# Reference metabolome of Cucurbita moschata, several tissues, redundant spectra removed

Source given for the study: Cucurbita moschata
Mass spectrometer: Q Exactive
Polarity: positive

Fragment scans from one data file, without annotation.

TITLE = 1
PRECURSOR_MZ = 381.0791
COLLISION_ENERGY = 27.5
m/z,Intensity
62.170,53
69.450,376
69.454,77
98.397,51
129.408,49
145.534,49
170.309,48
201.016,59
332.927,53
381.080,1000

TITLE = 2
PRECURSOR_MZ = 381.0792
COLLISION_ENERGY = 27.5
m/z,Intensity
102.045,49
102.103,48
219.026,56
278.104,51
381.080,1000

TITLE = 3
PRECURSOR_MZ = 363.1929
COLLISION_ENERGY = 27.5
m/z,Intensity
56.966,411
57.071,700
67.055,816
69.071,1000
79.055,566
81.070,574
93.070,661
95.086,384
105.070,603
133.102,432

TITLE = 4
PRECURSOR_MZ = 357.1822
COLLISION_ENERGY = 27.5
m/z,Intensity
57.071,1000
58.074,13
105.071,22
209.118,11

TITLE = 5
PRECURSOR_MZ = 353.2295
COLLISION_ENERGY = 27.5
m/z,Intensity
54.895,8
113.967,8
215.114,13
253.128,10
335.209,16
353.230,1000

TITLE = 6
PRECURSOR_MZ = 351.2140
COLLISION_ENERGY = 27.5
m/z,Intensity
67.055,14
71.046,16
93.070,9
95.086,10
105.071,9
107.086,9
119.086,11
137.060,12
149.132,12
351.214,1000

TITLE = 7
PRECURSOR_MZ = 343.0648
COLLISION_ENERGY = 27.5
m/z,Intensity
70.066,27
78.096,21
126.033,20
343.065,1000

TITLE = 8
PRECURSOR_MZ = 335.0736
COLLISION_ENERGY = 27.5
m/z,Intensity
69.271,585
69.274,112
72.855,53
98.976,47
107.049,76
119.512,44
153.240,50
156.761,51
180.530,46
335.073,1000

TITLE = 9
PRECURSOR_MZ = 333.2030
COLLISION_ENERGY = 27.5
m/z,Intensity
57.071,9
69.071,12
74.063,7
79.055,10
91.055,8
93.070,10
235.131,12
251.125,15
269.124,12
333.203,1000

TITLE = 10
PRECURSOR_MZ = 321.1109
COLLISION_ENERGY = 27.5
m/z,Intensity
57.071,815
67.055,83
140.026,132
166.006,121
182.037,200
222.068,189
229.074,83
234.068,137
252.078,1000
321.111,115

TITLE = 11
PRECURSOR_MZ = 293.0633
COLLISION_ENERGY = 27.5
m/z,Intensity
133.828,37
151.859,44
161.030,52
173.028,50
293.063,1000

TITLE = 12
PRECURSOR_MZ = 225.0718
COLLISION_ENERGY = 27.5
m/z,Intensity
57.071,67
69.071,116
119.019,609
137.029,368
142.035,74
177.009,1000
178.011,127
217.041,92
219.020,857
220.021,199

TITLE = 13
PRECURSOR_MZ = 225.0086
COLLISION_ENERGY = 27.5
m/z,Intensity
101.009,44
119.019,517
137.029,297
142.035,41
177.009,1000
178.010,76
201.008,38
217.041,102
219.020,858
220.021,144

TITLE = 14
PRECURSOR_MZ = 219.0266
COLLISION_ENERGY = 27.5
m/z,Intensity
70.977,1000
72.081,571
74.061,471
84.082,581
86.097,620
119.019,847
199.818,404

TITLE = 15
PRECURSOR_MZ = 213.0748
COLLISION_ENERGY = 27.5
m/z,Intensity
65.009,178
70.088,876
94.930,1000
196.048,349

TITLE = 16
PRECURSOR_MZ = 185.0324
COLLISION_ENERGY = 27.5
m/z,Intensity
70.674,1000
70.677,700
97.738,455
114.055,524
119.019,744
146.527,525

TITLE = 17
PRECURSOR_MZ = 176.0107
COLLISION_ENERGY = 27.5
m/z,Intensity
70.627,12
70.631,30
85.692,10
87.476,10
110.656,11
132.021,1000
142.698,11
150.032,13
170.388,11
176.011,171

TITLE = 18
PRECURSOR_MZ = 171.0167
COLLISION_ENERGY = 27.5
m/z,Intensity
71.576,632
100.076,1000
119.020,382
130.268,380
144.119,335

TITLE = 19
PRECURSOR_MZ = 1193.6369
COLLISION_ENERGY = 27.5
m/z,Intensity
1193.637,1000

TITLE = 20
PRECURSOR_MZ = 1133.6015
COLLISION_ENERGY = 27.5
m/z,Intensity
1133.602,1000

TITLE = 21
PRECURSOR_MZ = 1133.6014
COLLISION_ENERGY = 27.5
m/z,Intensity
1133.601,1000

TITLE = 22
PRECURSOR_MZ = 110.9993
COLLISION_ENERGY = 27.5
m/z,Intensity
55.935,375
58.995,252
65.039,283
69.071,1000
70.959,875
75.023,971
88.969,462
97.010,588

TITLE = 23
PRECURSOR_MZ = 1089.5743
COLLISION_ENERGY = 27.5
m/z,Intensity
1089.574,1000

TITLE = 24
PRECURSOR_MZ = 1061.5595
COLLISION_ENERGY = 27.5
m/z,Intensity
1061.558,1000

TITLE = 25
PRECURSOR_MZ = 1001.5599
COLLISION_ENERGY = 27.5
m/z,Intensity
111.042,79
127.037,65
155.068,79
171.063,59
199.094,89
243.120,53
271.151,48
287.146,71
375.198,55
1001.558,1000
